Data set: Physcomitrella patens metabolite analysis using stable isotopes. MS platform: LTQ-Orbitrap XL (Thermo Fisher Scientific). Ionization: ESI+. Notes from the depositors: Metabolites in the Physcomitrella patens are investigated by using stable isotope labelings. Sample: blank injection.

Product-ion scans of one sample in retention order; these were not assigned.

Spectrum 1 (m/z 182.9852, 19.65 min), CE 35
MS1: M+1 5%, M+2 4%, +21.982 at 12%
139.096 [6], 141.996 [100]

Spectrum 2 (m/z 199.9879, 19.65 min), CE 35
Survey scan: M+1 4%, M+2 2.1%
158.982 [100]

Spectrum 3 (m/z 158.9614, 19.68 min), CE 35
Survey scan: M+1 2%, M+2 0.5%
97.025 [100], 107.058 [10], 114.989 [19], 117.017 [37], 118.014 [9], 128.985 [8]

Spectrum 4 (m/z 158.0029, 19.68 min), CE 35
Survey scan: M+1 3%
107.074 [28], 117.049 [100]

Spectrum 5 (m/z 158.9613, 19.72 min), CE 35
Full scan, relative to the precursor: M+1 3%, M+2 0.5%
97.051 [100], 101.025 [3], 107.090 [6], 114.974 [18], 117.049 [25], 118.035 [9], 129.019 [7]

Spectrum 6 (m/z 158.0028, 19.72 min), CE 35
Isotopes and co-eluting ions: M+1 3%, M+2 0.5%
107.024 [28], 117.046 [100]

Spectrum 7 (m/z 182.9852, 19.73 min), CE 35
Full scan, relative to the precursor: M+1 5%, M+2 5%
139.103 [5], 141.999 [100]

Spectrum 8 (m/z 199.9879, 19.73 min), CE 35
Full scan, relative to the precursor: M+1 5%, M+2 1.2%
74.166 [4], 158.997 [100], 176.924 [3]

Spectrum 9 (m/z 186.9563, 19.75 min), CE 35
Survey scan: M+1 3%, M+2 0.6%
97.017 [18], 115.069 [29], 125.022 [23], 128.991 [9], 143.007 [18], 145.972 [100], 146.965 [4], 163.912 [9]

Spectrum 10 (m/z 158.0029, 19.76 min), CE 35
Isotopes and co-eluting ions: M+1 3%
107.036 [29], 117.032 [100]

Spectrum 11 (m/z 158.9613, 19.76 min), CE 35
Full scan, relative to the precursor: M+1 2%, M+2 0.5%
97.044 [100], 100.954 [3], 107.035 [12], 115.008 [18], 117.043 [39], 118.023 [8], 129.006 [7]

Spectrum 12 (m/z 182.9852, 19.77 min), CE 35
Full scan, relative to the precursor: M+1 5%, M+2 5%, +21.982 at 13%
139.123 [5], 142.013 [100]

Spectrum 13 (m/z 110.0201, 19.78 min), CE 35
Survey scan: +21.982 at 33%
97.938 [100]

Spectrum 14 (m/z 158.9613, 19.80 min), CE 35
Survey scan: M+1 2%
97.023 [100], 107.050 [13], 115.059 [17], 117.016 [48], 118.011 [8], 129.003 [7]

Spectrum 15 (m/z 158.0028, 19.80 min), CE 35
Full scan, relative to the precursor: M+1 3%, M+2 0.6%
107.035 [27], 117.031 [100]

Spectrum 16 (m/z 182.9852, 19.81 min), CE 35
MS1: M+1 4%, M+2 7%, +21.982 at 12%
139.120 [5], 142.015 [100]

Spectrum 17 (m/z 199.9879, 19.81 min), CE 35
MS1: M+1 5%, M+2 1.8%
158.996 [100], 176.969 [3]

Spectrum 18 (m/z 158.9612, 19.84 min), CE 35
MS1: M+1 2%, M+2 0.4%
97.021 [100], 101.034 [3], 107.053 [10], 114.962 [19], 117.048 [34], 118.025 [8], 128.996 [7]

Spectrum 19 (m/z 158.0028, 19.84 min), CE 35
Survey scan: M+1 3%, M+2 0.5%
107.054 [30], 117.033 [100]

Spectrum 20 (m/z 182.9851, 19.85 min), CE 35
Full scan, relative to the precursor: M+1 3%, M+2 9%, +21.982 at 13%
139.096 [5], 141.970 [100]

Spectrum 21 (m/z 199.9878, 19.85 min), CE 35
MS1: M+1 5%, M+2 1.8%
159.023 [100]

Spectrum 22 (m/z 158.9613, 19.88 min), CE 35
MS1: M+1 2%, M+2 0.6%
97.052 [100], 107.114 [10], 115.113 [18], 117.004 [39], 118.058 [8], 128.981 [7]

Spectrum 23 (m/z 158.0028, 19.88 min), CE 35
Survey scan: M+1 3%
107.031 [31], 117.033 [100]

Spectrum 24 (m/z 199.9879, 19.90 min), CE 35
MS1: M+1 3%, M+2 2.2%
158.998 [100], 177.017 [3]

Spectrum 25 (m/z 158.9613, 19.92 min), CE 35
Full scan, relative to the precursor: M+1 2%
97.029 [100], 107.068 [10], 114.949 [20], 117.047 [39], 118.000 [8], 128.957 [7]

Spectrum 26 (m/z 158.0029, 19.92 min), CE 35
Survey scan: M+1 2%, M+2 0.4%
107.045 [29], 117.026 [100]

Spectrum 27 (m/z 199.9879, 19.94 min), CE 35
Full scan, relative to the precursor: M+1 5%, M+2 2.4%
158.984 [100]

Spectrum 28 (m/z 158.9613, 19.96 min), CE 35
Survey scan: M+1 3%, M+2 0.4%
97.059 [100], 107.010 [8], 114.947 [18], 117.043 [25], 118.001 [8], 129.107 [8]

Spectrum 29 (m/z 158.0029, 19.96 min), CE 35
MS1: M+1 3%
107.064 [29], 117.012 [100]

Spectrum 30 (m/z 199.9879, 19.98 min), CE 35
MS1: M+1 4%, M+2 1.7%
159.001 [100]
